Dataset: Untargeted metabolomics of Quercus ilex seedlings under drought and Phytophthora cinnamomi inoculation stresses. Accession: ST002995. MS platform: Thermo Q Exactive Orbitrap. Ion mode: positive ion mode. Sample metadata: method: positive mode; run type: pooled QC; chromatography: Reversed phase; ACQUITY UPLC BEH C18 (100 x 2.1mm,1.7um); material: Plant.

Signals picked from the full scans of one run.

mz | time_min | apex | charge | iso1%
515.2833 | 7.67 | 1.6e6 | 1 | 30
345.1538 | 7.67 | 1.4e6 | - | -
277.1193 | 7.67 | 1.0e6 | - | -
180.1355 | 7.69 | 6.7e6 | - | -
249.1457 | 7.69 | 1.3e6 | - | -
763.1620 | 7.69 | 1.2e6 | - | -
741.1803 | 7.69 | 9.1e5 | - | -
277.1770 | 7.71 | 3.0e6 | 1 | 16
381.2605 | 7.71 | 1.4e6 | - | -
223.1299 | 7.71 | 1.4e6 | - | -
307.2627 | 7.71 | 1.3e6 | 1 | 25
485.2350 | 7.71 | 9.2e5 | - | -
233.1508 | 7.74 | 3.1e6 | - | -
175.1478 | 7.74 | 1.6e6 | - | -
579.2193 | 7.74 | 9.3e5 | 1 | 32
499.2143 | 7.75 | 1.5e6 | - | -
459.2193 | 7.75 | 1.3e6 | - | -
541.2247 | 7.75 | 1.3e6 | - | -
203.1792 | 7.77 | 5.6e6 | 1 | 16
423.2346 | 7.77 | 5.4e6 | 1 | 23
279.1927 | 7.77 | 3.7e6 | 1 | 16
555.2769 | 7.77 | 3.1e6 | 1 | 31
455.2245 | 7.77 | 1.7e6 | - | -
701.1468 | 7.77 | 1.2e6 | 1 | 33
281.2083 | 7.77 | 1.2e6 | - | -
418.2792 | 7.77 | 1.0e6 | - | -
673.3912 | 7.77 | 1.0e6 | - | -
363.3099 | 7.78 | 4.5e6 | 1 | 20
327.2889 | 7.78 | 2.8e6 | 1 | 22
291.2679 | 7.78 | 2.3e6 | 1 | 21
345.2995 | 7.78 | 1.6e6 | 1 | 21
182.0232 | 7.78 | 1.6e6 | - | -
309.2783 | 7.78 | 1.4e6 | 1 | 23
541.2976 | 7.80 | 9.2e5 | 1 | 32
505.2035 | 7.80 | 8.8e5 | - | -
475.1931 | 7.81 | 6.5e6 | 1 | 25
763.1621 | 7.81 | 1.3e6 | - | -
741.1805 | 7.81 | 1.1e6 | - | -
283.0808 | 7.81 | 9.4e5 | - | -
601.2612 | 7.81 | 8.6e5 | - | -
268.1879 | 7.82 | 1.5e6 | - | -
245.1508 | 7.82 | 1.5e6 | - | -
205.1584 | 7.82 | 9.4e5 | - | -
231.1352 | 7.85 | 2.9e6 | 1 | 14
227.1038 | 7.85 | 2.3e6 | - | -
165.1271 | 7.85 | 2.1e6 | - | -
257.1743 | 7.85 | 2.0e6 | - | -
243.1587 | 7.85 | 1.9e6 | - | -
147.1166 | 7.85 | 1.4e6 | - | -
246.1696 | 7.85 | 1.2e6 | - | -
229.1432 | 7.85 | 1.1e6 | - | -
235.1664 | 7.86 | 2.6e6 | - | -
579.2193 | 7.86 | 1.2e6 | - | -
195.1741 | 7.86 | 1.1e6 | - | -
235.1299 | 7.86 | 1.0e6 | - | -
226.1798 | 7.88 | 7.1e6 | 1 | 13
529.3338 | 7.88 | 2.8e6 | 1 | 28
535.2505 | 7.88 | 1.4e6 | 1 | 27
227.1638 | 7.88 | 1.3e6 | - | -
527.2455 | 7.89 | 4.9e6 | 1 | 27
229.1795 | 7.89 | 4.4e6 | 1 | 14
251.1613 | 7.89 | 4.4e6 | 1 | 14
351.2136 | 7.89 | 3.8e6 | 1 | 19
625.3187 | 7.89 | 1.4e6 | 1 | 32
429.2815 | 7.90 | 9.2e5 | - | -
359.0755 | 7.92 | 3.5e6 | - | -
381.0574 | 7.92 | 3.3e6 | - | -
315.1926 | 7.92 | 2.5e6 | 1 | 19
293.2106 | 7.92 | 1.6e6 | 1 | 21
489.3566 | 7.93 | 1.8e6 | 1 | 32
211.1689 | 7.93 | 1.1e6 | - | -
250.1773 | 7.95 | 8.5e6 | 1 | 14
125.9860 | 7.95 | 8.0e6 | - | -
165.1271 | 7.95 | 1.6e6 | - | -
313.1405 | 7.95 | 1.4e6 | - | -
547.2505 | 7.95 | 9.8e5 | - | -
673.3912 | 7.96 | 8.4e6 | 1 | 39
453.3354 | 7.96 | 3.9e6 | 1 | 35
517.2400 | 7.96 | 2.7e6 | 1 | 26
249.1456 | 7.97 | 2.2e6 | - | -
237.1456 | 7.97 | 1.0e6 | - | -
277.1770 | 7.99 | 5.1e6 | 1 | 16
423.2345 | 7.99 | 3.7e6 | 1 | 25
255.1950 | 7.99 | 1.4e6 | - | -
237.1844 | 7.99 | 1.1e6 | - | -
203.1791 | 8.00 | 3.7e6 | 1 | 15
233.1508 | 8.00 | 3.6e6 | - | -
221.1896 | 8.00 | 2.2e6 | 1 | 15
539.2822 | 8.00 | 2.1e6 | 1 | 29
241.1405 | 8.00 | 1.4e6 | - | -
193.1584 | 8.01 | 3.2e6 | 1 | 13
521.2712 | 8.04 | 3.6e6 | 1 | 26
279.1926 | 8.04 | 2.6e6 | 1 | 17
139.0543 | 8.04 | 1.4e6 | - | -
367.2812 | 8.05 | 4.3e6 | 1 | 21
453.3354 | 8.05 | 3.5e6 | 1 | 33
819.4487 | 8.05 | 3.4e6 | 1 | 47
239.1249 | 8.05 | 1.9e6 | - | -
489.3566 | 8.05 | 8.9e5 | - | -
277.1770 | 8.07 | 7.4e6 | 1 | 17
531.3493 | 8.07 | 5.0e6 | 1 | 25
783.1906 | 8.07 | 2.4e6 | 1 | 43
255.1950 | 8.07 | 2.2e6 | - | -
805.1726 | 8.07 | 2.2e6 | 1 | 52
501.2085 | 8.07 | 1.9e6 | - | -
421.2188 | 8.07 | 1.4e6 | 1 | 18
235.1662 | 8.08 | 2.1e6 | - | -
105.0332 | 8.08 | 1.1e6 | - | -
291.1949 | 8.08 | 8.8e5 | - | -
537.2660 | 8.10 | 4.9e6 | 1 | 27
307.2626 | 8.10 | 1.9e6 | - | -
277.1192 | 8.10 | 9.5e5 | - | -
409.1614 | 8.11 | 1.7e6 | - | -
689.3863 | 8.11 | 1.7e6 | - | -
577.2973 | 8.11 | 9.2e5 | - | -
385.2917 | 8.14 | 2.7e6 | - | -
379.2448 | 8.15 | 1.2e6 | 1 | 22
263.0558 | 8.16 | 6.3e6 | - | -
355.2449 | 8.16 | 4.9e6 | - | -
333.2630 | 8.16 | 4.0e6 | - | -
184.9852 | 8.16 | 2.6e6 | - | -
259.1664 | 8.16 | 1.3e6 | - | -
297.2420 | 8.16 | 1.1e6 | - | -
186.9807 | 8.16 | 1.0e6 | - | -
223.0632 | 8.18 | 2.7e6 | - | -
237.1845 | 8.18 | 2.6e6 | - | -
509.3677 | 8.18 | 8.7e5 | - | -
531.3497 | 8.19 | 4.8e6 | 1 | 30
529.3339 | 8.19 | 4.1e6 | 1 | 29
671.3756 | 8.19 | 3.8e6 | 1 | 40
353.2293 | 8.19 | 3.2e6 | - | -
451.3199 | 8.19 | 2.6e6 | - | -
527.2455 | 8.19 | 2.2e6 | 1 | 25
341.2657 | 8.19 | 1.9e6 | 1 | 19
227.1638 | 8.19 | 1.2e6 | - | -
193.1195 | 8.19 | 9.0e5 | - | -
489.3567 | 8.20 | 5.6e6 | 1 | 35
668.4359 | 8.20 | 3.2e6 | 1 | 38
205.1584 | 8.20 | 3.0e6 | - | -
557.2924 | 8.20 | 2.3e6 | 1 | 29
251.0587 | 8.20 | 1.7e6 | - | -
471.3463 | 8.20 | 1.7e6 | - | -
541.2977 | 8.20 | 1.2e6 | - | -
283.0850 | 8.20 | 1.0e6 | - | -
735.3615 | 8.20 | 1.0e6 | - | -
241.2158 | 8.20 | 9.1e5 | - | -
261.1821 | 8.22 | 3.9e6 | 1 | 18
231.1351 | 8.22 | 1.6e6 | - | -
379.1720 | 8.22 | 9.3e5 | - | -
325.2732 | 8.23 | 2.0e6 | - | -
317.1355 | 8.23 | 1.1e6 | - | -
237.1456 | 8.23 | 9.2e5 | - | -
279.1926 | 8.25 | 2.4e6 | 1 | 17
513.2298 | 8.26 | 4.0e6 | 1 | 26
276.2682 | 8.27 | 8.1e6 | 1 | 19
259.0937 | 8.27 | 1.8e6 | - | -
163.0386 | 8.27 | 1.1e6 | - | -
203.1792 | 8.29 | 5.6e6 | 1 | 18
425.2503 | 8.29 | 1.2e6 | 1 | 23
385.1638 | 8.29 | 9.6e5 | - | -
251.1613 | 8.30 | 3.3e6 | - | -
193.1585 | 8.30 | 1.5e6 | - | -
211.1689 | 8.30 | 1.3e6 | - | -
277.0714 | 8.30 | 1.2e6 | - | -
263.1250 | 8.30 | 1.2e6 | - | -
439.1720 | 8.30 | 8.8e5 | 1 | 26
531.3495 | 8.31 | 3.8e6 | 1 | 30
555.2767 | 8.35 | 4.6e6 | 1 | 30
255.1561 | 8.37 | 1.7e6 | - | -
311.2187 | 8.37 | 1.6e6 | - | -
557.2928 | 8.37 | 1.1e6 | - | -
140.0679 | 8.41 | 1.9e6 | - | -
170.0960 | 8.41 | 9.9e5 | - | -
309.2031 | 8.41 | 9.1e5 | - | -
125.9860 | 8.42 | 8.8e6 | - | -
529.3337 | 8.42 | 5.3e6 | 1 | 28
249.1457 | 8.42 | 3.5e6 | - | -
309.2783 | 8.42 | 1.3e6 | 1 | 19
291.2677 | 8.42 | 1.3e6 | 1 | 23
273.1531 | 8.42 | 1.2e6 | - | -
227.1638 | 8.42 | 1.0e6 | - | -
249.1093 | 8.44 | 2.0e6 | - | -
537.2661 | 8.44 | 1.4e6 | - | -
341.2659 | 8.45 | 2.3e6 | 1 | 22
279.1927 | 8.45 | 9.5e5 | - | -
847.1830 | 8.46 | 7.2e6 | 1 | 49
825.2012 | 8.46 | 5.3e6 | 1 | 46
161.0957 | 8.46 | 2.8e6 | - | -
165.0545 | 8.46 | 2.2e6 | - | -
203.1062 | 8.46 | 1.8e6 | - | -
432.0776 | 8.46 | 1.6e6 | - | -
365.1629 | 8.46 | 1.6e6 | - | -
381.2604 | 8.46 | 1.5e6 | 1 | 22
299.1613 | 8.46 | 1.4e6 | - | -
183.0651 | 8.46 | 1.0e6 | - | -
221.1169 | 8.46 | 9.8e5 | - | -
425.2502 | 8.48 | 1.9e6 | 1 | 20
279.0987 | 8.48 | 1.7e6 | - | -
225.0906 | 8.48 | 9.4e5 | - | -
437.1926 | 8.49 | 8.7e6 | 1 | 28
191.1426 | 8.49 | 2.6e6 | - | -
415.2106 | 8.49 | 2.4e6 | - | -
521.2713 | 8.49 | 2.3e6 | 1 | 27
432.2372 | 8.49 | 1.6e6 | - | -
213.1245 | 8.49 | 1.3e6 | - | -
149.0958 | 8.49 | 1.0e6 | - | -
253.0742 | 8.50 | 2.7e6 | - | -
275.2001 | 8.50 | 1.9e6 | - | -
297.1820 | 8.50 | 1.3e6 | - | -
285.1004 | 8.50 | 1.1e6 | - | -
625.3185 | 8.50 | 1.0e6 | - | -
123.1165 | 8.52 | 3.5e6 | 1 | 9
673.3911 | 8.52 | 2.9e6 | 1 | 40
181.1219 | 8.52 | 1.9e6 | - | -
497.2137 | 8.52 | 1.6e6 | 1 | 23
183.1376 | 8.52 | 1.0e6 | - | -
227.1611 | 8.52 | 9.1e5 | - | -
105.0333 | 8.53 | 2.9e6 | - | -
167.0700 | 8.53 | 1.6e6 | - | -
293.2834 | 8.54 | 2.4e6 | 1 | 23
347.3149 | 8.54 | 1.4e6 | 1 | 26
311.2939 | 8.54 | 9.5e5 | - | -
805.4334 | 8.56 | 9.6e5 | - | -
329.3045 | 8.56 | 8.9e5 | - | -
125.9860 | 8.59 | 8.7e6 | - | -
275.1613 | 8.59 | 2.1e6 | 1 | 20
365.2655 | 8.59 | 2.0e6 | 1 | 22
259.1664 | 8.59 | 1.4e6 | 1 | 15
253.1792 | 8.59 | 8.6e5 | - | -
337.0675 | 8.60 | 1.3e6 | - | -
555.2767 | 8.61 | 4.6e6 | 1 | 28
253.1405 | 8.61 | 2.7e6 | - | -
527.3180 | 8.61 | 2.4e6 | 1 | 30
205.1947 | 8.61 | 1.2e6 | - | -
231.1586 | 8.61 | 1.1e6 | - | -
286.1245 | 8.61 | 9.9e5 | - | -
847.1830 | 8.63 | 4.3e6 | 1 | 51
825.2012 | 8.63 | 4.0e6 | 1 | 51
274.2735 | 8.63 | 1.8e6 | - | -
432.0776 | 8.63 | 1.4e6 | 2 | 51
129.1271 | 8.63 | 1.3e6 | - | -
299.1613 | 8.64 | 7.2e6 | 1 | 18
221.1168 | 8.64 | 2.4e6 | - | -
111.1166 | 8.64 | 1.9e6 | - | -
277.1791 | 8.64 | 1.4e6 | - | -
309.2052 | 8.64 | 1.0e6 | - | -
294.2059 | 8.64 | 9.9e5 | - | -
199.1689 | 8.65 | 2.4e6 | - | -
425.2503 | 8.65 | 1.1e6 | - | -
221.1896 | 8.67 | 2.3e6 | 1 | 16
290.2838 | 8.68 | 3.3e6 | 1 | 20
553.2610 | 8.68 | 1.3e6 | 1 | 33
523.2871 | 8.68 | 9.8e5 | 1 | 32
527.2454 | 8.69 | 6.1e6 | - | -
172.1692 | 8.69 | 3.0e6 | - | -
263.1977 | 8.69 | 2.6e6 | - | -
194.1512 | 8.69 | 1.6e6 | - | -
271.1688 | 8.69 | 9.3e5 | - | -
125.9860 | 8.71 | 8.8e6 | - | -
291.2676 | 8.71 | 1.1e6 | 1 | 21
369.2969 | 8.72 | 7.3e6 | 1 | 25
673.3913 | 8.72 | 2.1e6 | 1 | 40
347.3150 | 8.73 | 1.5e6 | - | -
783.5005 | 8.73 | 1.4e6 | 1 | 59
311.2939 | 8.73 | 1.1e6 | - | -
329.3044 | 8.73 | 9.6e5 | - | -
474.2842 | 8.75 | 6.9e6 | 1 | 31
243.0956 | 8.75 | 5.9e6 | 2 | 34
460.2685 | 8.75 | 5.6e6 | 1 | 29
119.0851 | 8.75 | 5.0e6 | - | -
135.0801 | 8.75 | 3.9e6 | - | -
483.2481 | 8.75 | 3.8e6 | 1 | 30
846.4408 | 8.75 | 3.6e6 | 1 | 50
499.1630 | 8.75 | 3.6e6 | 1 | 27
446.2529 | 8.75 | 3.4e6 | 1 | 27
281.1379 | 8.75 | 2.8e6 | 1 | 18
867.3701 | 8.75 | 2.5e6 | 1 | 53
476.2635 | 8.75 | 2.4e6 | 1 | 26
247.5957 | 8.75 | 1.7e6 | - | -
227.0822 | 8.75 | 1.5e6 | - | -
488.2998 | 8.75 | 1.4e6 | - | -
458.2527 | 8.75 | 1.3e6 | - | -
444.2372 | 8.75 | 1.2e6 | - | -
236.0877 | 8.75 | 1.1e6 | - | -
299.1485 | 8.75 | 9.4e5 | - | -
483.1857 | 8.75 | 9.2e5 | - | -
462.2479 | 8.75 | 8.8e5 | 1 | 31
118.9788 | 8.77 | 6.6e6 | 1 | 4
423.2346 | 8.77 | 1.8e6 | 1 | 23
259.1664 | 8.77 | 9.0e5 | - | -
469.3306 | 8.79 | 1.9e6 | - | -
487.3408 | 8.79 | 1.8e6 | - | -
817.4332 | 8.80 | 4.4e6 | 1 | 41
249.1457 | 8.81 | 2.5e6 | - | -
227.1638 | 8.81 | 1.7e6 | - | -
252.2293 | 8.81 | 1.6e6 | - | -
419.2397 | 8.81 | 1.4e6 | - | -
293.1507 | 8.81 | 1.2e6 | - | -
521.2712 | 8.83 | 4.8e6 | 1 | 24
309.2783 | 8.83 | 1.5e6 | 1 | 27
327.2888 | 8.83 | 1.0e6 | - | -
296.2192 | 8.84 | 9.1e6 | 1 | 16
471.3461 | 8.84 | 6.5e6 | 1 | 36
635.4143 | 8.84 | 4.9e6 | 1 | 45
228.1954 | 8.84 | 3.9e6 | - | -
261.1821 | 8.84 | 3.0e6 | 1 | 16
797.4670 | 8.84 | 2.6e6 | 1 | 43
814.4935 | 8.84 | 2.5e6 | 1 | 56
359.2186 | 8.84 | 1.9e6 | - | -
513.3387 | 8.84 | 1.7e6 | - | -
468.3286 | 8.84 | 1.6e6 | - | -
291.2677 | 8.84 | 1.3e6 | - | -
435.3250 | 8.84 | 1.2e6 | - | -
239.2002 | 8.84 | 1.1e6 | - | -
365.2656 | 8.84 | 1.1e6 | 1 | 23
425.3407 | 8.84 | 1.0e6 | - | -
175.1478 | 8.84 | 9.1e5 | - | -
333.2030 | 8.84 | 9.0e5 | - | -
881.4189 | 8.85 | 3.4e6 | - | -
205.1583 | 8.85 | 1.7e6 | - | -
531.3490 | 8.85 | 1.1e6 | - | -
263.1977 | 8.87 | 2.0e6 | 1 | 19
297.1821 | 8.87 | 1.5e6 | - | -
310.2348 | 8.87 | 1.1e6 | - | -
275.2001 | 8.87 | 9.5e5 | - | -
173.9845 | 8.88 | 2.7e6 | - | -
140.0679 | 8.88 | 2.0e6 | - | -
345.2394 | 8.88 | 1.3e6 | 1 | 24
379.2448 | 8.90 | 1.2e6 | - | -
817.4333 | 8.91 | 2.5e6 | 1 | 45
249.1820 | 8.92 | 3.3e6 | - | -
487.3409 | 8.92 | 1.6e6 | 1 | 31
469.3305 | 8.92 | 1.4e6 | - | -
221.1169 | 8.94 | 7.4e6 | 1 | 12
471.3461 | 8.94 | 7.2e6 | 1 | 32
294.2060 | 8.94 | 6.1e6 | 1 | 17
539.2822 | 8.94 | 5.5e6 | 1 | 31
635.4143 | 8.94 | 4.6e6 | 1 | 40
881.4190 | 8.94 | 3.3e6 | 1 | 48
325.2708 | 8.94 | 2.5e6 | 1 | 23
671.3754 | 8.94 | 2.5e6 | 1 | 41
797.4670 | 8.94 | 2.3e6 | 1 | 45
814.4936 | 8.94 | 2.3e6 | - | -
277.1793 | 8.94 | 1.9e6 | - | -
819.9508 | 8.94 | 1.9e6 | - | -
203.1063 | 8.94 | 1.5e6 | - | -
331.0993 | 8.94 | 1.3e6 | - | -
205.1583 | 8.94 | 1.3e6 | - | -
435.3250 | 8.94 | 1.3e6 | - | -
161.0957 | 8.94 | 1.3e6 | - | -
336.2520 | 8.94 | 1.2e6 | - | -
331.1873 | 8.94 | 1.1e6 | - | -
511.3387 | 8.94 | 1.0e6 | 1 | 34
407.3301 | 8.94 | 1.0e6 | - | -
203.1791 | 8.95 | 3.6e6 | 1 | 14
513.3386 | 8.95 | 1.6e6 | 1 | 29
241.1768 | 8.95 | 1.5e6 | - | -
532.3110 | 8.95 | 1.2e6 | - | -
70.9802 | 8.96 | 1.4e6 | - | -
359.2396 | 8.98 | 7.3e6 | - | -
415.2107 | 8.98 | 4.5e6 | - | -
354.2843 | 8.98 | 4.0e6 | - | -
149.0958 | 8.98 | 3.7e6 | - | -
103.0751 | 8.98 | 8.5e5 | - | -
657.3959 | 8.99 | 5.0e6 | 1 | 42
735.3619 | 9.00 | 1.7e6 | - | -
668.4353 | 9.00 | 1.2e6 | - | -
553.2982 | 9.00 | 1.2e6 | - | -
91.0526 | 9.02 | 4.3e6 | 1 | 9
212.2368 | 9.02 | 3.7e6 | - | -
79.0751 | 9.02 | 2.4e6 | - | -
249.1817 | 9.02 | 2.4e6 | - | -
134.0962 | 9.02 | 1.8e6 | - | -
76.3244 | 9.02 | 1.6e6 | - | -
303.1944 | 9.02 | 1.2e6 | - | -
116.9896 | 9.02 | 1.0e6 | - | -
301.7380 | 9.02 | 9.3e5 | - | -
333.2029 | 9.03 | 2.9e6 | - | -
306.8247 | 9.03 | 2.5e6 | - | -
301.8055 | 9.03 | 2.5e6 | - | -
116.9877 | 9.03 | 1.5e6 | - | -
149.0147 | 9.03 | 1.4e6 | - | -
487.3416 | 9.03 | 9.9e5 | - | -
383.2762 | 9.04 | 4.5e6 | - | -
671.3755 | 9.04 | 4.5e6 | 1 | 45
351.2292 | 9.04 | 2.2e6 | - | -
263.1976 | 9.06 | 4.6e6 | 1 | 13
241.1769 | 9.06 | 3.1e6 | - | -
241.2158 | 9.06 | 2.1e6 | 1 | 19
292.2241 | 9.07 | 1.7e6 | 1 | 22
349.2707 | 9.07 | 1.0e6 | - | -
221.1169 | 9.07 | 9.1e5 | - | -
453.3354 | 9.08 | 6.6e6 | 1 | 31
489.3565 | 9.08 | 3.3e6 | 1 | 30
471.3461 | 9.08 | 1.9e6 | - | -
539.2818 | 9.10 | 3.4e6 | 1 | 30
272.2579 | 9.10 | 1.9e6 | - | -
205.1947 | 9.10 | 9.4e5 | - | -
803.4539 | 9.11 | 2.4e6 | - | -
553.2970 | 9.11 | 2.2e6 | - | -
